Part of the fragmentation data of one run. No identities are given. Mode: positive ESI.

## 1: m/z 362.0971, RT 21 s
123.0442	6
127.0381	7
136.0752	18
165.0546	16
182.0805	16
185.0413	24
203.0525	100

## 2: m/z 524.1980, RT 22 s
123.0448	9
136.0751	78
137.0798	8
147.0436	9
165.0550	88
166.0589	7
182.0815	100
183.0819	7
365.1056	8

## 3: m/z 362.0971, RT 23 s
85.0277	4
97.0286	5
127.0383	11
145.0491	5
165.0547	6
182.0824	5
185.0423	23
191.0393	8
200.0459	5
203.0532	100
204.0534	4
219.0188	6
261.0295	7
279.0398	4

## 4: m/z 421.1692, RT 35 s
231.0175	3
419.1501	11
421.1702	100

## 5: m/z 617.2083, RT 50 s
289.9437	5
311.9519	4
331.9575	6
333.9473	4
365.1030	5
393.9657	12
413.9842	5
415.9619	5
455.9845	8
475.9960	13
477.9884	17
540.0047	54
558.0122	22
617.2057	100

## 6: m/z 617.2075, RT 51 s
317.0851	3
323.1108	3
331.9548	8
351.9603	6
393.9690	10
413.9794	7
415.9685	6
455.9869	8
457.9905	5
475.9938	10
477.9902	21
540.0081	56
558.0131	19
617.2045	100

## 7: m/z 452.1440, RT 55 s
87.0425	18
97.0275	21
115.0397	42
121.0647	19
133.0499	39
163.0757	20
167.0287	29
176.0330	100
179.0460	23
219.0174	25
236.0646	21
237.0301	30
317.0832	22
339.0767	51

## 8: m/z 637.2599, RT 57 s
146.0598	6
188.0706	100
189.0738	13
205.0971	40
206.1006	5

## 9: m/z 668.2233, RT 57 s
167.0276	6
176.0335	17
236.0630	15
317.0893	6
339.0771	6
383.1089	9
452.1436	32
453.1476	4
471.1181	18
622.0291	100
623.0331	12

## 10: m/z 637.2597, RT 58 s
146.0599	8
188.0705	100
189.0737	12
205.0970	35
206.1001	5

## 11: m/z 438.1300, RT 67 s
107.0494	100
108.0460	44
118.0871	79
124.0893	26
145.0478	13
156.0114	22
186.0297	12
204.0426	69
254.1043	45
267.0383	11
318.0676	16
321.0967	13
335.0945	11
337.0598	11

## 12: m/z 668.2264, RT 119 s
121.0641	9
179.0477	5
236.0627	40
452.1443	25
453.1452	4
471.1177	19
540.0082	5
622.0297	100
623.0315	13

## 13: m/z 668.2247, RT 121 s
121.0656	5
236.0633	27
357.0858	5
452.1429	16
471.1153	14
622.0298	100
623.0330	16

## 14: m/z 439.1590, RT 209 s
437.1829	4
437.2395	61
439.1591	100

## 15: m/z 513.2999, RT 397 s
104.1076	49
146.9826	23
180.9565	5
184.0739	11
212.0500	9
311.2624	26
447.1802	8
457.2323	100
458.2318	14
476.3179	14

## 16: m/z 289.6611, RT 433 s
86.0946	19
104.1077	67
125.0007	45
130.9997	51
149.0135	30
180.9611	25
184.0733	100
190.9643	19
198.9687	32
214.9364	37
216.9771	32
252.9579	21
254.0096	17
256.0062	29

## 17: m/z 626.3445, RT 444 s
127.0396	8
145.0484	5
203.0542	9
265.2530	9
427.3058	9
449.2904	41
450.2885	5
455.2827	6
464.2923	5
467.2985	51
468.3031	10
541.0113	13
623.0331	100
624.0358	30

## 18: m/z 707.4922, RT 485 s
706.4752	5
707.4944	100

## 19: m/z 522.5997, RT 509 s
184.0738	13
353.2724	5
522.5991	100

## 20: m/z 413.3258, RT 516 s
339.2222	16
357.2290	5
413.3248	100

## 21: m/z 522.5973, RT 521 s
184.0586	5
184.0771	7
381.3340	4
522.5995	100

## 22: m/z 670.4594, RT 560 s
313.2742	5
573.4951	4
575.5045	20
576.5043	7
577.5162	5
667.3986	7
670.4598	100

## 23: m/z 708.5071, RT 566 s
184.0736	9
708.5046	100

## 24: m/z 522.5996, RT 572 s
270.3157	2
381.3339	1
522.5994	100

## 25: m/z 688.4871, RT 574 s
117.0919	8
244.2278	14
264.2712	8
282.2810	25
283.2829	6
389.2540	10
447.2939	11
490.4668	7
506.3420	6
508.4748	100
509.4782	23
526.4872	20
527.4857	9
621.4104	7

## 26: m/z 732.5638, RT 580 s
184.0751	44
262.2490	21
263.2388	14
280.2635	48
281.2670	12
298.2753	22
316.2875	11
534.4869	17
552.5028	100
553.5073	39
570.5095	39
571.5161	17
729.0008	22
729.5093	17

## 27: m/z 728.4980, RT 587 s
337.1066	10
341.3033	3
603.5298	11
604.5359	4
605.5491	11
728.4990	100

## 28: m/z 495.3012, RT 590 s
184.0731	3
242.2861	7
270.3177	7
495.3024	100

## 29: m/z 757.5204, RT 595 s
184.0744	100
757.5184	24

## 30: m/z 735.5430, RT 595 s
83.0868	15
108.0832	35
115.0769	20
137.1079	24
157.1241	22
175.1328	32
184.0742	100
233.1719	18
313.2788	15
575.5074	51
576.5118	28
591.4909	21
592.4955	17
597.4893	17

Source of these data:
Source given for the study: food metagenome
Mass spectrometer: maXis
Preparation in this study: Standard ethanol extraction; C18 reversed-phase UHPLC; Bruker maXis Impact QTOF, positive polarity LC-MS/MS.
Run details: material: complex; extract: ethanol; method: C18 RP-UHPLC, positive mode, maXis Impact
Study: GFOP - Food - Plate11 grain nut
